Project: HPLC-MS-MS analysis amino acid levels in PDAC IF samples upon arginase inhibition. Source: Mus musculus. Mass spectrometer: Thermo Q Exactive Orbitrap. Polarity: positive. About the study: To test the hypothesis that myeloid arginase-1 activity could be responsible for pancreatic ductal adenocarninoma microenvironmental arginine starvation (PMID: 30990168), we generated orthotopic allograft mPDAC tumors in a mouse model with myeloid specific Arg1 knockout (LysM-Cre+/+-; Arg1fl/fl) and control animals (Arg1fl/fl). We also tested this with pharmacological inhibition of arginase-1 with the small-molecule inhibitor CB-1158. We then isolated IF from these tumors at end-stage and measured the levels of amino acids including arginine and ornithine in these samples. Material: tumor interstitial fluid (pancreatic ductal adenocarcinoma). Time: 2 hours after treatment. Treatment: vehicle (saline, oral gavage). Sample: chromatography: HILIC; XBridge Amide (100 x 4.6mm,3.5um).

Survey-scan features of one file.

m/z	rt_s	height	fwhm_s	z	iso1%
338.0495	422	3.1e5	9	-	-
102.1276	422	2.6e5	8	-	-
179.0402	422	2.3e5	14	-	-
177.0433	422	2.2e5	14	-	-
340.0464	422	2.0e5	9	-	-
336.0524	422	1.5e5	9	-	-
173.0806	422	1.4e5	9	-	-
314.1803	422	1.2e5	8	-	-
285.0465	422	1.1e5	11	-	-
342.0436	422	8.4e4	9	-	-
283.0495	422	7.3e4	11	-	-
287.0435	422	6.0e4	11	-	-
186.1121	422	5.0e4	20	-	-
173.0918	424	9.5e4	18	-	-
219.1223	424	7.5e4	69	-	-
146.0268	424	3.5e4	12	-	-
130.0498	425	6.9e5	15	1	5
144.0653	425	3.7e5	15	-	-
171.0762	425	1.1e5	13	-	-
201.1117	425	9.1e4	33	-	-
158.0810	427	2.4e5	29	1	9
147.0762	427	2.2e5	15	-	-
120.0686	427	1.7e5	22	-	-
159.0762	427	1.5e5	16	-	-
135.0664	427	1.3e5	12	-	-
138.0427	428	4.2e5	7	-	-
113.1072	428	3.2e5	27	-	-
270.1541	428	2.8e5	8	-	-
106.0861	428	1.8e5	40	-	-
172.0966	428	1.3e5	12	-	-
253.1280	428	1.2e5	8	-	-
134.0269	428	1.1e5	7	-	-
127.0725	428	1.0e5	11	-	-
222.0967	428	1.0e5	13	-	-
204.0865	428	1.0e5	13	-	-
169.0606	428	9.0e4	21	-	-
148.0601	428	7.8e4	27	-	-
364.1956	428	7.7e4	19	-	-
156.1016	428	5.8e4	20	-	-
172.1694	428	5.2e4	9	-	-
152.0705	428	4.9e4	38	-	-
186.0755	428	3.7e4	16	-	-
473.1769	430	7.4e5	6	-	-
276.1801	430	6.9e5	7	1	14
185.1644	430	4.1e5	14	-	-
275.1095	430	2.5e5	6	-	-
60.0639	430	1.8e5	26	-	-
270.0847	430	1.4e5	6	-	-
130.0611	430	1.3e5	7	-	-
271.0742	430	9.6e4	9	-	-
131.0814	430	8.2e4	24	-	-
128.0816	430	7.7e4	16	-	-
170.0600	430	6.7e4	10	-	-
256.1178	430	6.3e4	6	-	-
190.1070	430	6.0e4	22	-	-
181.0197	430	5.3e4	4	-	-
162.0758	430	4.4e4	12	-	-
260.1492	430	4.2e4	7	-	-
161.0919	430	4.2e4	12	-	-
142.1225	430	3.8e4	102	-	-
372.2485	430	3.5e4	7	-	-
146.0599	431	3.7e5	9	-	-
402.2113	431	3.6e5	6	-	-
385.3160	431	3.0e5	6	-	-
246.2060	431	2.5e5	26	-	-
144.0804	431	2.4e5	11	-	-
218.1861	431	2.4e5	6	-	-
206.0945	431	2.1e5	7	-	-
303.0645	431	2.1e5	7	-	-
132.0811	431	1.9e5	11	-	-
332.0957	431	1.4e5	6	-	-
167.0831	431	1.4e5	8	-	-
371.3006	431	1.3e5	7	-	-
177.1016	431	1.1e5	10	-	-
197.9599	431	1.0e5	11	-	-
174.1125	431	7.8e4	20	-	-
338.9669	431	6.8e4	8	-	-
365.0013	431	6.6e4	7	-	-
206.1172	431	5.8e4	7	-	-
337.1419	431	5.6e4	18	-	-
135.0876	431	5.0e4	33	-	-
260.1853	431	3.7e4	10	-	-
217.1395	433	4.1e5	8	-	-
152.1073	433	3.2e5	8	-	-
243.0527	433	3.2e5	10	-	-
159.0915	433	3.1e5	10	-	-
118.0649	433	2.9e5	8	-	-
140.0792	433	2.9e5	10	-	-
158.0897	433	2.9e5	8	-	-
289.1863	433	2.9e5	6	-	-
231.0835	433	2.8e5	7	-	-
174.1066	433	2.7e5	10	-	-
199.1162	433	2.5e5	8	-	-
61.0286	433	2.3e5	92	-	-
265.0344	433	2.0e5	8	-	-
274.0812	433	1.9e5	8	-	-
149.0595	433	1.7e5	8	-	-
114.0724	433	1.6e5	8	-	-
249.0607	433	1.4e5	8	-	-
207.1122	433	1.4e5	7	-	-
312.0368	433	1.0e5	7	-	-
322.9929	433	9.2e4	7	-	-
264.0539	433	9.0e4	8	-	-
252.0246	433	8.9e4	10	-	-
170.1172	433	7.8e4	37	-	-
98.0771	433	7.3e4	6	-	-
238.9866	433	6.0e4	9	-	-
123.0842	433	5.0e4	24	-	-
309.9830	433	4.5e4	7	-	-
242.0995	434	7.4e5	8	-	-
169.0842	434	6.0e5	8	-	-
130.0650	434	5.7e5	11	-	-
258.0735	434	5.0e5	8	-	-
111.0809	434	4.6e5	10	-	-
178.1173	434	4.1e5	10	-	-
209.1017	434	3.1e5	8	-	-
278.1706	434	2.3e5	7	-	-
190.9961	434	2.2e5	8	-	-
229.1542	434	2.2e5	11	-	-
236.0507	434	2.1e5	8	-	-
226.1279	434	1.9e5	8	-	-
247.0573	434	1.7e5	7	-	-
177.1196	434	1.5e5	10	-	-
131.0492	434	1.5e5	10	-	-
178.1432	434	1.3e5	10	-	-
231.1336	434	1.3e5	8	-	-
190.0860	434	1.2e5	10	-	-
226.0237	434	1.1e5	8	-	-
387.2133	434	7.2e4	45	-	-
202.1073	434	6.7e4	7	-	-
436.2528	434	5.8e4	16	-	-
93.0649	434	5.5e4	33	-	-
243.1334	434	5.5e4	10	-	-
110.0600	434	5.1e4	11	-	-
200.0421	434	4.1e4	10	-	-
125.0759	434	4.0e4	16	-	-
228.1956	435	1.9e5	24	-	-
139.1785	435	1.7e5	10	-	-
128.1074	435	1.6e5	16	-	-
432.7306	435	8.6e4	10	-	-
127.0864	435	8.0e4	49	-	-
287.1249	435	7.9e4	13	-	-
103.0541	435	7.7e4	11	-	-
454.7436	435	6.3e4	10	-	-
375.0974	435	5.9e4	17	-	-
168.0651	435	5.6e4	47	-	-
324.1577	435	4.2e4	14	-	-
139.1126	437	7.1e5	7	-	-
139.1231	437	6.7e5	23	-	-
155.0870	437	3.7e5	21	-	-
139.1112	437	3.5e5	11	-	-
418.2046	437	2.5e5	8	-	-
170.0810	437	2.4e5	7	-	-
139.1367	437	2.2e5	9	-	-
305.1622	437	2.1e5	10	-	-
194.1282	437	1.8e5	10	-	-
146.9801	437	1.6e5	82	-	-
271.0953	437	1.5e5	23	-	-
408.1774	437	1.3e5	10	-	-
223.0340	437	1.3e5	9	-	-
332.1462	437	1.1e5	6	-	-
127.0156	437	1.0e5	6	-	-
275.1708	437	9.5e4	11	-	-
160.0966	437	9.1e4	32	-	-
69.0447	437	8.7e4	32	-	-
172.1190	437	8.4e4	18	-	-
259.1049	437	8.0e4	7	-	-
118.1168	437	5.8e4	16	-	-
139.8862	437	5.6e4	16	-	-
125.1071	437	5.6e4	27	-	-
447.1880	437	5.5e4	6	-	-
109.0759	437	3.8e4	59	-	-
201.0519	438	7.9e5	9	1	9
339.1322	438	5.9e5	8	-	-
209.0916	438	5.2e5	10	-	-
317.2177	438	3.2e5	10	1	22
170.1285	438	2.7e5	20	-	-
259.1649	438	2.6e5	10	-	-
88.0756	438	2.5e5	166	-	-
100.0755	438	2.1e5	34	-	-
318.1904	438	2.0e5	15	-	-
139.0583	438	2.0e5	18	-	-
91.1067	438	1.8e5	21	-	-
139.1295	438	1.8e5	7	-	-
217.1179	438	1.4e5	9	-	-
260.9896	438	1.2e5	6	-	-
279.1335	438	1.1e5	13	-	-
129.0657	438	9.3e4	47	-	-
152.9748	438	6.7e4	20	-	-
138.3578	438	6.5e4	16	-	-
395.1943	438	5.9e4	20	-	-
98.9840	438	5.8e4	10	-	-
132.8119	438	5.6e4	7	-	-
157.0969	438	5.5e4	27	-	-
304.1656	438	5.0e4	7	-	-
106.0497	438	3.3e4	20	-	-
287.0625	440	7.0e5	17	1	9
146.1174	440	6.2e5	9	-	-
140.1251	440	4.4e5	9	-	-
319.0102	440	3.9e5	18	-	-
273.0478	440	2.8e5	10	-	-
132.1180	440	2.1e5	4	-	-
132.0843	440	1.9e5	14	-	-
485.1899	440	1.5e5	10	-	-
412.1398	440	1.2e5	13	-	-
101.1072	440	9.4e4	11	-	-
200.1643	440	8.7e4	27	-	-
175.0712	440	8.3e4	7	-	-
360.9944	440	7.7e4	14	-	-
376.9684	440	7.5e4	11	-	-
245.0156	440	7.4e4	7	-	-
172.1330	440	6.4e4	28	-	-
361.1635	440	4.6e4	13	-	-
118.1225	441	7.6e5	4	1	11
230.1383	441	5.2e5	8	-	-
104.0704	441	3.5e5	39	-	-
132.0932	441	1.6e5	17	-	-
187.0364	441	1.3e5	17	-	-
130.1420	441	8.5e4	21	-	-
75.0566	441	8.4e4	7	-	-
382.2134	441	6.9e4	14	-	-
260.1254	441	5.8e4	10	-	-
208.1329	441	5.3e4	8	-	-
73.0760	441	5.0e4	10	-	-
236.1488	441	4.3e4	10	-	-
183.1124	441	4.2e4	15	-	-
60.7737	441	4.1e4	10	-	-
487.1773	443	4.3e5	7	-	-
158.1648	443	3.7e5	23	-	-
301.1516	443	3.4e5	14	-	-
470.3690	443	2.3e5	10	1	35
331.9874	443	1.9e5	13	3	52
219.1360	443	1.9e5	8	-	-
203.0316	443	1.2e5	7	-	-
132.0916	443	8.8e4	10	-	-
67.0417	443	8.4e4	53	-	-
102.0912	443	7.9e4	37	-	-
203.1832	443	7.6e4	16	-	-
141.1022	443	5.7e4	7	-	-
334.2218	443	5.5e4	6	-	-
257.0739	443	5.4e4	7	-	-
136.0757	443	4.9e4	26	-	-
280.0961	443	3.6e4	24	-	-
168.1229	443	3.6e4	14	-	-
194.1173	444	6.8e5	28	-	-
124.0869	444	3.8e5	21	-	-
340.1020	444	2.5e5	8	-	-
262.2009	444	2.1e5	24	-	-
139.1798	444	1.8e5	16	-	-
139.1083	444	1.7e5	17	-	-
346.3307	444	1.6e5	24	-	-
187.0571	444	1.5e5	8	-	-
116.1069	444	1.3e5	30	-	-
240.1202	444	1.2e5	10	-	-
256.0941	444	1.1e5	10	-	-
89.1072	444	1.1e5	20	-	-
159.0646	444	8.8e4	8	-	-
170.8540	444	7.5e4	34	-	-
85.0273	444	7.2e4	6	-	-
154.2153	444	6.9e4	20	-	-
473.2629	444	5.7e4	11	-	-
225.1887	444	5.4e4	21	-	-
83.0628	444	4.9e4	7	-	-
123.0915	444	4.3e4	26	-	-
381.2100	445	8.3e5	15	-	-
180.1452	445	7.2e5	17	-	-
276.1801	445	6.5e5	8	1	14
246.1332	445	5.3e5	8	1	15
148.0964	445	3.1e5	10	-	-
175.0015	445	2.8e5	8	-	-
136.0617	445	2.7e5	144	-	-
137.1123	445	2.6e5	18	-	-
268.1036	445	2.1e5	56	-	-
307.1215	445	1.7e5	16	-	-
274.1645	445	1.7e5	8	-	-
74.0866	445	9.3e4	8	-	-
174.1316	445	8.3e4	21	-	-
127.1228	445	7.9e4	38	-	-
262.1358	445	6.9e4	17	-	-
238.9869	445	6.6e4	21	-	-
167.0126	445	6.0e4	14	-	-
165.1131	445	6.0e4	10	-	-
213.1230	445	5.9e4	33	-	-
143.0814	445	5.5e4	11	-	-
422.1938	445	5.4e4	20	-	-
145.1223	445	5.1e4	11	-	-
300.2010	445	5.0e4	7	-	-
226.0473	445	4.1e4	7	-	-
138.1217	447	6.0e5	10	-	-
80.9478	447	5.2e5	37	-	-
419.1570	447	1.7e5	13	-	-
91.1131	447	1.6e5	26	-	-
278.1132	447	1.5e5	11	-	-
324.0584	447	8.9e4	7	-	-
341.0662	447	8.7e4	14	-	-
121.0397	447	8.4e4	11	-	-
368.1807	447	7.9e4	15	-	-
237.0865	447	7.4e4	10	-	-
441.1383	447	7.4e4	13	-	-
221.0917	447	7.2e4	7	-	-
214.8359	447	6.7e4	11	-	-
172.8514	447	5.9e4	21	-	-
113.0708	447	5.8e4	28	-	-
212.8388	447	4.0e4	10	-	-
432.2369	447	3.4e4	14	-	-
245.0420	447	3.3e4	7	-	-
183.0826	448	8.1e5	7	-	-
114.8925	448	3.6e5	35	-	-
215.0304	448	2.8e5	7	-	-
112.1119	448	2.2e5	23	-	-
198.9740	448	2.0e5	9	-	-
242.0524	448	1.7e5	31	-	-
126.0543	448	1.5e5	62	-	-
82.9448	448	1.4e5	30	-	-
300.0951	448	1.4e5	10	-	-
147.1619	448	1.2e5	21	-	-
121.9743	448	1.1e5	24	-	-
303.2017	448	1.0e5	7	-	-
316.0688	448	8.8e4	7	-	-
293.0776	448	8.5e4	10	-	-
188.1754	448	8.3e4	18	-	-
123.9405	448	6.8e4	18	-	-
204.2199	448	6.7e4	31	-	-
116.8907	448	6.2e4	38	-	-
131.0894	448	6.1e4	11	-	-
82.0262	448	5.6e4	26	-	-
325.0182	448	5.1e4	21	-	-
319.0893	448	5.1e4	6	-	-
363.0479	448	4.9e4	11	-	-
186.8281	448	4.9e4	11	-	-
211.2729	450	5.1e5	20	1	11
192.0393	450	5.0e5	9	-	-
166.9505	450	4.3e5	33	-	-
176.0655	450	4.2e5	9	-	-
214.9478	450	3.7e5	9	-	-
215.2226	450	3.2e5	19	1	13
260.0527	450	2.6e5	9	-	-
245.2331	450	2.4e5	21	-	-
208.0133	450	1.6e5	9	-	-
192.1015	450	1.6e5	9	-	-
155.0102	450	1.5e5	7	-	-
230.9216	450	1.5e5	7	-	-
210.2665	450	9.8e4	11	-	-
159.1489	450	8.8e4	10	-	-
106.9504	450	7.6e4	17	-	-
90.9765	450	7.1e4	20	-	-
130.0972	450	5.8e4	9	-	-
147.1126	450	5.2e4	21	-	-
109.0759	450	4.4e4	6	-	-
204.0864	451	1.2e5	11	-	-
122.9243	451	1.1e5	21	-	-
222.0968	451	1.0e5	17	-	-
182.0255	451	8.5e4	26	-	-
139.1325	451	7.7e4	14	-	-
224.0875	451	6.8e4	45	-	-
168.9487	451	6.3e4	23	-	-
61.0479	451	3.2e4	10	-	-
158.1172	452	6.6e5	10	-	-
284.0983	452	4.0e5	10	-	-
176.1304	452	2.7e5	6	-	-
322.0538	452	1.6e5	9	-	-
183.1580	452	1.4e5	9	-	-
398.1629	452	1.1e5	7	-	-
392.1497	452	9.6e4	9	-	-
219.0971	452	6.8e4	9	-	-
184.1805	452	6.0e4	40	-	-
230.8097	452	4.9e4	16	-	-
123.9715	452	4.4e4	14	-	-
115.0866	454	6.3e5	16	-	-
156.0650	454	5.1e5	13	-	-
118.0703	454	3.5e5	6	-	-
98.9186	454	3.1e5	40	-	-
190.1546	454	2.0e5	13	-	-
157.0783	454	1.8e5	11	-	-
156.0804	454	1.7e5	10	-	-
317.0478	454	1.3e5	10	-	-
107.0652	454	1.2e5	13	-	-
276.0217	454	1.1e5	10	-	-
258.1696	454	1.1e5	11	-	-
176.1518	454	1.1e5	7	-	-
151.0556	454	1.0e5	9	-	-
156.0941	454	9.9e4	10	-	-
156.1431	454	8.9e4	10	-	-
223.0080	454	8.3e4	21	-	-
176.1655	454	8.2e4	8	-	-
357.2846	454	6.4e4	6	-	-
76.0756	454	6.0e4	50	-	-
270.9823	454	5.7e4	20	-	-
200.0356	455	7.4e5	13	-	-
157.0712	455	4.9e5	11	-	-
104.0527	455	4.2e5	11	-	-
194.0219	455	3.7e5	11	-	-
146.0185	455	2.9e5	23	-	-
78.9556	455	2.4e5	20	-	-
291.9953	455	1.8e5	10	-	-
151.0577	455	1.8e5	10	-	-
254.0398	455	1.6e5	11	-	-
216.1703	455	1.6e5	10	-	-
273.9680	455	1.2e5	10	-	-
157.0642	455	1.2e5	10	-	-
